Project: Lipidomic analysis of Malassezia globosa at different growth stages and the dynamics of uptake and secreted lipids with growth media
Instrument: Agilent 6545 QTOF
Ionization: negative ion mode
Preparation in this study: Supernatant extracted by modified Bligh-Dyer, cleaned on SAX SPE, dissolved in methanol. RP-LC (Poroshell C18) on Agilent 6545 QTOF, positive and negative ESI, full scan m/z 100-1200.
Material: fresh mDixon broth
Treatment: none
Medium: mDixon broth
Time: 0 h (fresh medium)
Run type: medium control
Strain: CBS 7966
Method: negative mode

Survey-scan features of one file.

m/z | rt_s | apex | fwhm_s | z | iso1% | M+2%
223.029 | 442 | 2.5e3 | 6 | 1 | 25 | -
299.027 | 442 | 1.2e3 | 6 | - | - | -
239.060 | 442 | 2.1e3 | 3 | - | - | -
119.026 | 443 | 1.1e3 | 2 | - | - | -
175.003 | 444 | 1.9e3 | 7 | - | - | -
248.025 | 444 | 1.2e3 | 7 | - | - | -
161.006 | 444 | 1.2e3 | 3 | - | - | -
157.015 | 445 | 2.5e3 | 6 | - | - | -
170.833 | 445 | 2.2e3 | 5 | - | - | -
172.830 | 445 | 1.3e3 | 7 | - | - | -
186.007 | 445 | 1.1e3 | 5 | - | - | -
113.003 | 445 | 1.0e3 | 7 | - | - | -
221.025 | 445 | 9.9e2 | 7 | - | - | -
132.867 | 445 | 2.8e3 | 7 | - | - | -
246.026 | 445 | 1.4e3 | 5 | - | - | -
130.000 | 445 | 2.3e3 | 6 | - | - | -
123.902 | 446 | 1.3e3 | 8 | - | - | -
104.997 | 446 | 9.6e2 | 7 | - | - | -
486.313 | 446 | 2.6e3 | 6 | - | - | -
514.325 | 446 | 1.9e3 | 5 | - | - | -
187.004 | 446 | 1.6e3 | 6 | - | - | -
182.988 | 446 | 1.6e3 | 8 | - | - | -
174.828 | 446 | 1.4e3 | 4 | - | - | -
515.323 | 447 | 2.0e3 | 6 | - | - | -
247.025 | 447 | 1.5e3 | 4 | - | - | -
249.021 | 447 | 1.5e3 | 6 | - | - | -
112.006 | 447 | 9.9e2 | 6 | - | - | -
168.836 | 447 | 1.2e3 | 5 | - | - | -
232.013 | 447 | 1.2e3 | 6 | - | - | -
685.507 | 447 | 1.0e3 | 6 | - | - | -
174.007 | 448 | 2.0e3 | 6 | - | - | -
233.009 | 448 | 1.8e3 | 4 | - | - | -
982.991 | 448 | 1.6e3 | 6 | - | - | -
516.324 | 448 | 1.3e3 | 4 | 1 | 41 | -
206.014 | 448 | 1.0e3 | 3 | - | - | -
267.235 | 449 | 1.9e3 | 3 | - | - | -
173.011 | 449 | 1.0e3 | 1 | - | - | -
267.233 | 449 | 1.7e3 | 4 | - | - | -
297.048 | 449 | 1.2e3 | 3 | - | - | -
109.041 | 450 | 1.4e3 | 4 | - | - | -
